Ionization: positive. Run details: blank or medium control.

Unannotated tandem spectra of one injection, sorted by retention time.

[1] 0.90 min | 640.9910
186.9725 <53.84> | 194.9660 <74.37> | 232.9189 <43.59> | 263.9263 <58.98> | 271.0724 <100.00> | 309.0853 <46.16> | 331.9620 <51.27> | 349.1027 <89.72> | 352.9156 <48.70> | 372.9679 <51.27> | 413.9560 <41.02> | 414.0043 <66.66> | 451.9994 <43.59> | 457.2047 <48.70> | 472.2876 <51.27> | 483.9646 <56.41> | 491.7815 <58.98> | 491.8906 <58.98> | 517.2161 <46.16> | 539.2978 <46.16> | 602.0274 <61.55> | 604.9242 <53.84> | 622.0413 <56.41>

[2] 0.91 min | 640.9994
214.9969 <35.18> | 233.0121 <29.64> | 257.1771 <46.29> | 311.0613 <38.89> | 334.9252 <57.42> | 374.8631 <61.13> | 417.1392 <48.14> | 427.9290 <38.89> | 474.8608 <33.33> | 487.4856 <55.57> | 493.9250 <35.18> | 496.9941 <29.64> | 517.9871 <33.33> | 534.8822 <50.00> | 563.9806 <29.64> | 582.0172 <37.04> | 602.0123 <100.00> | 621.9872 <64.79> | 632.4877 <37.04>

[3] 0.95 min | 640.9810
228.9745 <46.25> | 298.9277 <28.37> | 307.9685 <37.31> | 308.9419 <26.87> | 332.0075 <31.33> | 342.8495 <25.38> | 351.0811 <31.33> | 373.9732 <35.82> | 425.9949 <28.37> | 436.0913 <32.83> | 454.8334 <23.88> | 466.9296 <25.38> | 479.2242 <29.86> | 492.8867 <37.31> | 522.9847 <23.88> | 526.0559 <26.87> | 539.8609 <37.31> | 549.8981 <32.83> | 558.0654 <46.25> | 561.9993 <44.78> | 593.8708 <47.77> | 601.9786 <23.88> | 602.0185 <100.00> | 612.8375 <23.88> | 618.0142 <56.73> | 622.0054 <35.82> | 622.0486 <25.38>

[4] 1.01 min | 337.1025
125.1127 <5.26> | 163.1483 <7.60> | 182.9503 <6.73> | 198.1880 <8.48> | 245.9528 <7.60> | 299.0868 <5.85> | 306.2363 <7.89> | 337.1056 <100.00>

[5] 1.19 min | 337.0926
194.8404 <60.72> | 198.8650 <67.87> | 205.0029 <100.00> | 207.0689 <57.15> | 229.0333 <60.72> | 233.0408 <75.02> | 267.0507 <67.87> | 291.3105 <75.02> | 295.2000 <60.72> | 296.2805 <89.32> | 312.7812 <85.75>

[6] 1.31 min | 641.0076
261.9107 <6.83> | 306.0899 <6.43> | 311.0281 <6.83> | 332.8686 <6.83> | 346.0399 <8.03> | 368.3167 <8.84> | 379.9703 <10.04> | 382.9326 <8.84> | 408.8818 <10.04> | 418.9482 <8.03> | 440.9888 <7.63> | 455.9864 <6.43> | 458.0658 <6.83> | 518.0088 <7.23> | 519.8251 <8.03> | 531.0546 <6.43> | 540.0240 <17.68> | 574.9958 <7.23> | 589.9344 <7.23> | 593.7596 <8.84> | 600.9156 <14.05> | 602.0101 <17.27> | 605.8113 <7.63> | 610.6697 <6.43> | 641.0038 <100.00>

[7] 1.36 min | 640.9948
246.9227 <29.27> | 290.9186 <19.51> | 318.8775 <31.71> | 374.8248 <20.73> | 392.8276 <30.49> | 395.9754 <24.39> | 460.8259 <30.49> | 477.9857 <21.95> | 480.4748 <36.60> | 481.9963 <19.51> | 491.1985 <25.61> | 538.0148 <26.83> | 544.0235 <19.51> | 549.9719 <43.90> | 562.0107 <24.39> | 579.8053 <23.17> | 584.0261 <19.51> | 602.0229 <74.41> | 603.0331 <26.83> | 622.0248 <39.01> | 641.0016 <100.00>

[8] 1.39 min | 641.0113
231.1023 <16.98> | 349.0011 <24.52> | 379.4164 <19.81> | 393.9683 <18.87> | 394.7200 <16.98> | 458.7347 <16.98> | 466.0565 <23.58> | 486.8982 <16.98> | 494.1758 <17.92> | 495.8736 <16.98> | 508.9583 <15.10> | 536.7022 <17.92> | 540.0172 <17.92> | 547.9539 <29.25> | 559.8151 <22.64> | 602.0309 <50.93> | 621.9678 <16.04> | 622.0256 <46.22> | 641.0063 <100.00>

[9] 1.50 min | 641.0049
186.9713 <30.44> | 238.8568 <13.92> | 271.0339 <14.78> | 298.9797 <19.13> | 315.0126 <22.61> | 324.8950 <16.52> | 348.8918 <13.92> | 393.1421 <15.65> | 429.7446 <20.87> | 450.8929 <32.18> | 518.0155 <16.52> | 602.0220 <100.00> | 641.0034 <29.57>

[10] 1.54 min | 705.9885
83.0190 <4.92> | 86.0928 <8.92> | 224.9587 <7.39> | 244.8271 <7.39> | 304.8616 <5.54> | 333.9595 <6.77> | 359.0399 <7.39> | 379.1895 <5.85> | 383.9757 <7.39> | 392.9345 <9.23> | 412.9030 <6.77> | 428.5030 <7.39> | 456.9731 <4.92> | 537.9084 <7.39> | 550.8210 <7.07> | 556.2693 <6.46> | 562.0587 <9.23> | 602.0133 <8.62> | 623.0285 <5.85> | 640.9994 <7.69> | 642.9942 <4.92> | 643.7927 <4.92> | 643.9323 <6.46> | 644.0095 <100.00> | 644.9324 <4.92> | 645.0042 <22.46> | 698.9593 <4.92> | 705.9855 <13.23>

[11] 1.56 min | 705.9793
83.0582 <10.70> | 228.9184 <6.69> | 253.7921 <6.02> | 316.7827 <6.69> | 333.3125 <7.03> | 351.9552 <6.69> | 353.9518 <6.02> | 369.9526 <6.69> | 426.2640 <7.69> | 436.7879 <6.02> | 455.8694 <8.03> | 459.9808 <11.04> | 477.9543 <7.03> | 481.4609 <8.36> | 483.9959 <6.35> | 486.9000 <7.03> | 521.9769 <8.70> | 524.7896 <9.03> | 556.3291 <6.69> | 561.9890 <9.03> | 582.0217 <9.36> | 592.3890 <6.69> | 613.9702 <14.38> | 621.7845 <6.69> | 644.0066 <100.00> | 644.9986 <12.37> | 685.9740 <6.69> | 705.9778 <30.76>

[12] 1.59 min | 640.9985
199.0366 <18.87> | 254.9269 <19.81> | 269.9427 <15.10> | 292.0169 <27.37> | 314.8897 <15.10> | 330.9059 <21.70> | 337.8823 <29.25> | 351.2972 <30.20> | 399.0662 <17.92> | 405.8632 <15.10> | 427.7399 <31.13> | 439.3763 <25.46> | 445.0244 <18.87> | 456.9557 <19.81> | 458.9710 <15.10> | 477.8081 <16.04> | 484.3647 <27.37> | 518.9965 <35.84> | 536.8738 <20.75> | 541.2199 <16.98> | 563.0991 <29.25> | 567.8139 <24.52> | 597.8080 <17.92> | 600.8179 <27.37> | 602.0267 <62.26> | 615.1991 <18.87> | 619.9421 <22.64> | 640.9951 <100.00>
